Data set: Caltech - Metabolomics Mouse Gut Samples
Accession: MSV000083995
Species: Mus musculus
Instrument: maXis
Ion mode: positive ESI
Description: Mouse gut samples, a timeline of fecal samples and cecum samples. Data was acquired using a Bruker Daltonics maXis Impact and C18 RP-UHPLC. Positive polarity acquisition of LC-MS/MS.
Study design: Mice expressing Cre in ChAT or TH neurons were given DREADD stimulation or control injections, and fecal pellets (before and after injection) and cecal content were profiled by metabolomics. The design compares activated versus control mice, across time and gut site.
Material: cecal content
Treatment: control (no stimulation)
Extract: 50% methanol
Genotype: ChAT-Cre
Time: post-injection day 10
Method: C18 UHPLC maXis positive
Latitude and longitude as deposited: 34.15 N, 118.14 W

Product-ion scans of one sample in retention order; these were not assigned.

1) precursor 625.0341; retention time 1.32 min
393.971   3% / 455.986   2% / 475.993   3% / 477.989   5% / 540.007   12% / 558.017   4% / 622.029   100% / 623.033   19%

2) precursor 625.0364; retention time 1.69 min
393.970   2% / 455.987   2% / 475.997   2% / 477.989   4% / 540.006   11% / 558.017   3% / 622.029   100% / 623.031   19%

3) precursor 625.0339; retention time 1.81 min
455.987   2% / 475.992   2% / 477.987   4% / 540.005   10% / 558.017   3% / 622.028   100% / 623.031   20%

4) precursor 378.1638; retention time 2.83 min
106.066   3% / 172.086   26% / 173.090   4% / 198.063   10% / 200.085   7% / 216.080   7% / 225.070   4% / 243.087   100% /
244.090   9% / 359.136   4%

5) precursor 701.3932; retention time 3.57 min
86.094   5% / 644.009   12% / 701.394   100%

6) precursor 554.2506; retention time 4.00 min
135.114   2% / 500.209   4% / 518.226   12% / 536.232   30% / 537.239   11% / 538.237   4% / 554.244   100%

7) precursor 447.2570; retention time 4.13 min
445.256   13% / 447.256   100%

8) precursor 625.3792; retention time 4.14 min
393.970   3% / 475.992   3% / 477.988   4% / 540.006   11% / 541.007   2% / 558.015   3% / 622.029   100% / 623.031   23% /
625.378   3%

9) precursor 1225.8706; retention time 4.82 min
337.252   7% / 355.263   72% / 356.266   20% / 357.266   3% / 373.273   100% / 374.278   24% / 375.279   4% / 391.284   16% /
392.287   5% / 409.292   3% / 817.578   4% / 818.583   2%

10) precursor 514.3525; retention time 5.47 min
395.227   14% / 413.236   25% / 429.230   19% / 431.247   37% / 432.254   4% / 447.243   15% / 448.246   4% / 449.259   34% /
465.251   37% / 466.260   9% / 467.268   15% / 468.263   4% / 477.256   3% / 484.346   4% / 495.266   4% / 514.353   100%

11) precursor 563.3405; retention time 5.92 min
505.335   13% / 506.342   3% / 523.300   1% / 563.341   100%

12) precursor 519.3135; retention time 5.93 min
147.119   5% / 229.141   6% / 431.248   7% / 449.273   7% / 461.310   19% / 462.311   7% / 519.317   100%

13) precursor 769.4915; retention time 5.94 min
769.385   3% / 769.493   100%

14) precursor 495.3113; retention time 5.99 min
431.244   5% / 437.270   9% / 493.295   5% / 495.309   100%

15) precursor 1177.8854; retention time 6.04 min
339.268   6% / 357.279   100% / 358.282   26% / 359.285   4% / 375.289   16% / 376.292   4% / 767.583   2% / 785.592   10% /
786.595   5%

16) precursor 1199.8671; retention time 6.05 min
413.266   34% / 414.270   10% / 415.282   100% / 416.285   26% / 417.288   4% / 433.292   9% / 434.297   2% / 807.573   12% /
808.577   7%

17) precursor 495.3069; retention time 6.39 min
173.130   2% / 184.067   4% / 451.316   3% / 493.289   3% / 495.310   100%

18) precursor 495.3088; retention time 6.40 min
184.074   11% / 493.291   11% / 495.306   100%

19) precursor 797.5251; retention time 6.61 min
352.319   2% / 795.556   4% / 797.523   100%

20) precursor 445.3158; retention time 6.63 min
97.064   4% / 135.118   6% / 145.100   7% / 157.098   4% / 159.118   10% / 160.122   3% / 161.131   4% / 175.146   7% /
177.161   8% / 178.167   3% / 185.135   4% / 187.143   4% / 189.163   3% / 193.160   4% / 199.145   4% / 201.163   6% /
213.163   3% / 215.140   4% / 218.162   3% / 367.299   6% / 401.164   3% / 425.341   11% / 445.314   100%

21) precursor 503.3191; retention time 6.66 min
433.204   3% / 445.313   13% / 446.321   4% / 447.328   3% / 465.327   3% / 501.305   2% / 503.321   100%

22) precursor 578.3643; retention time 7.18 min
578.363   100%

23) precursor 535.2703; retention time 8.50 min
282.278   6% / 285.008   8% / 299.057   6% / 355.071   12% / 435.246   7% / 437.278   7% / 447.213   6% / 449.237   6% /
507.277   18% / 509.292   20% / 510.295   9% / 535.271   100%

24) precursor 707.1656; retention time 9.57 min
707.169   100%

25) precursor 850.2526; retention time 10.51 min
73.047   5% / 147.065   4% / 149.043   7% / 167.055   5% / 207.031   5% / 221.081   4% / 223.063   18% / 224.064   4% /
239.094   4% / 266.998   6% / 281.050   15% / 282.055   7% / 285.015   12% / 286.007   7% / 297.083   6% / 299.061   27% /
300.059   6% / 301.058   4% / 341.014   11% / 342.017   6% / 355.070   100% / 356.071   30% / 357.068   16% / 358.070   5% /
359.030   24% / 360.033   7% / 361.029   3% / 371.101   26% / 372.103   12% / 373.093   5% / 415.042   6% / 429.088   24% /
430.091   7% / 431.088   3% / 445.121   10% / 446.124   7%

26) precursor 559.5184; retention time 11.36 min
80.948   1% / 107.966   2% / 559.517   100%

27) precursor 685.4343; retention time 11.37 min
343.139   3% / 559.517   4% / 685.436   100%

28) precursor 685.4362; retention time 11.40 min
559.507   1% / 560.523   1% / 685.436   100%

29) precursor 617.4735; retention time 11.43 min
248.978   2% / 268.990   3% / 287.946   3% / 331.954   3% / 393.979   2% / 413.982   3% / 415.974   3% / 455.988   4% /
475.996   6% / 477.987   7% / 540.000   16% / 558.020   7% / 559.517   100% / 560.520   46% / 561.523   6% / 615.578   5%

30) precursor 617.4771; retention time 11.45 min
269.998   3% / 329.962   4% / 333.949   3% / 353.956   3% / 393.972   5% / 415.972   8% / 455.985   7% / 457.991   4% /
475.990   5% / 477.995   9% / 540.004   22% / 558.011   7% / 559.444   4% / 559.519   100% / 560.522   43% / 561.533   7% /
615.589   4%

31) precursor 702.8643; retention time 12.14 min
90.977   7% / 158.963   21% / 226.951   100% / 227.954   3% / 294.939   5% / 362.925   19% / 430.914   7%

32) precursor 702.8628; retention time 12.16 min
90.975   3% / 158.963   15% / 226.951   100% / 227.953   5% / 294.936   6% / 362.923   15% / 430.914   5%
